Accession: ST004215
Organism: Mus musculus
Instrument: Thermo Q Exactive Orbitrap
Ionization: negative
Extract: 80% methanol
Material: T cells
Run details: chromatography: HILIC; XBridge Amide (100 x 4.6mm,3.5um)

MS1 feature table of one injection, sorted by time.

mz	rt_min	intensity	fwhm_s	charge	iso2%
267.233	17.81	2.9e4	53	-	-
112.004	17.81	2.6e4	31	-	-
167.082	17.81	2.1e4	26	-	-
89.022	17.84	3.8e5	31	-	-
116.068	17.84	7.3e4	19	-	-
89.113	17.87	3.7e5	10	-	-
88.936	17.87	2.8e5	17	-	-
130.243	17.87	2.0e5	10	-	-
129.931	17.87	1.5e5	29	-	-
128.902	17.87	2.8e4	105	-	-
130.913	17.87	2.2e4	34	-	-
90.031	17.90	2.9e4	19	-	-
130.051	17.93	3.2e5	7	-	-
89.002	17.93	1.8e5	53	-	-
129.933	17.93	1.2e5	10	-	-
156.998	17.93	4.9e4	17	-	-
119.039	17.93	4.6e4	50	-	-
116.106	17.93	3.0e4	26	-	-
89.113	17.96	2.2e5	7	-	-
88.937	17.96	2.2e5	7	-	-
118.900	17.96	2.6e4	26	-	-
90.031	17.99	2.6e4	16	-	-
124.051	17.99	2.4e4	22	-	-
130.051	18.02	3.2e5	10	-	-
159.066	18.02	5.2e4	239	-	-
94.972	18.02	2.5e4	480	-	-
152.047	18.02	2.2e4	160	-	-
180.042	18.02	2.2e4	100	-	-
125.001	18.04	4.1e4	93	-	-
243.083	18.04	3.9e4	52	-	-
157.098	18.04	3.8e4	36	-	-
131.084	18.07	1.0e5	16	-	-
116.076	18.07	9.1e4	45	1	-
156.998	18.07	4.9e4	12	-	-
89.113	18.13	3.4e5	21	-	-
168.043	18.13	1.3e5	88	-	-
129.051	18.13	4.2e4	38	-	-
119.031	18.13	3.9e4	17	-	-
119.171	18.13	3.7e4	17	-	-
158.046	18.13	3.5e4	105	-	-
99.009	18.13	3.5e4	12	-	-
149.025	18.13	2.7e4	146	-	-
128.030	18.13	2.6e4	47	-	-
242.080	18.16	4.1e5	95	-	-
130.083	18.16	2.2e5	52	-	-
130.104	18.16	5.3e4	28	-	-
127.001	18.16	4.1e4	24	-	-
116.038	18.16	3.0e4	26	-	-
143.108	18.16	2.2e4	107	-	-
200.093	18.19	5.2e4	195	-	-
128.040	18.19	3.4e4	91	-	-
92.928	18.22	2.2e4	41	-	-
130.051	18.24	3.0e5	9	-	-
123.028	18.24	1.1e5	461	-	-
119.040	18.24	4.5e4	9	-	-
90.031	18.24	3.2e4	10	-	-
138.031	18.24	2.4e4	67	-	-
116.086	18.24	2.0e4	90	-	-
129.019	18.27	1.4e5	89	-	-
129.931	18.27	1.3e5	21	-	-
131.093	18.27	6.2e4	29	-	-
115.940	18.27	5.3e4	31	-	-
141.031	18.27	3.9e4	264	-	-
175.072	18.27	2.1e4	71	-	-
89.047	18.30	1.9e5	22	-	-
130.127	18.30	1.0e5	19	-	-
89.113	18.33	2.6e5	7	-	-
88.937	18.33	1.9e5	12	-	-
89.034	18.33	1.1e5	14	-	-
89.014	18.33	9.2e4	9	-	-
131.084	18.33	8.7e4	14	-	-
156.998	18.33	4.9e4	14	-	-
170.082	18.33	2.1e4	57	-	-
129.933	18.36	9.2e4	14	-	-
115.942	18.36	3.7e4	15	-	-
89.018	18.39	1.1e5	9	-	-
116.067	18.39	8.1e4	47	-	-
194.906	18.39	4.3e4	164	-	-
124.051	18.39	2.8e4	26	-	-
130.083	18.42	2.2e5	33	-	-
129.051	18.42	4.4e4	17	-	-
130.097	18.42	4.1e4	60	-	-
152.065	18.42	2.0e4	66	-	-
89.015	18.45	1.1e5	34	-	-
110.036	18.45	3.1e4	55	-	-
131.035	18.47	2.0e5	21	-	-
130.070	18.47	6.1e4	16	-	-
88.012	18.47	3.5e4	107	-	-
131.054	18.47	3.0e4	50	-	-
208.072	18.47	2.3e4	53	-	-
184.038	18.47	2.0e4	133	-	-
199.098	18.47	2.0e4	147	-	-
89.034	18.50	8.9e4	17	-	-
130.104	18.50	4.7e4	38	-	-
99.009	18.50	2.4e4	21	-	-
120.038	18.53	2.2e5	12	-	-
130.128	18.53	6.5e4	29	-	-
89.047	18.56	1.9e5	22	-	-
130.051	18.59	2.8e5	107	-	-
131.035	18.62	2.0e5	29	-	-
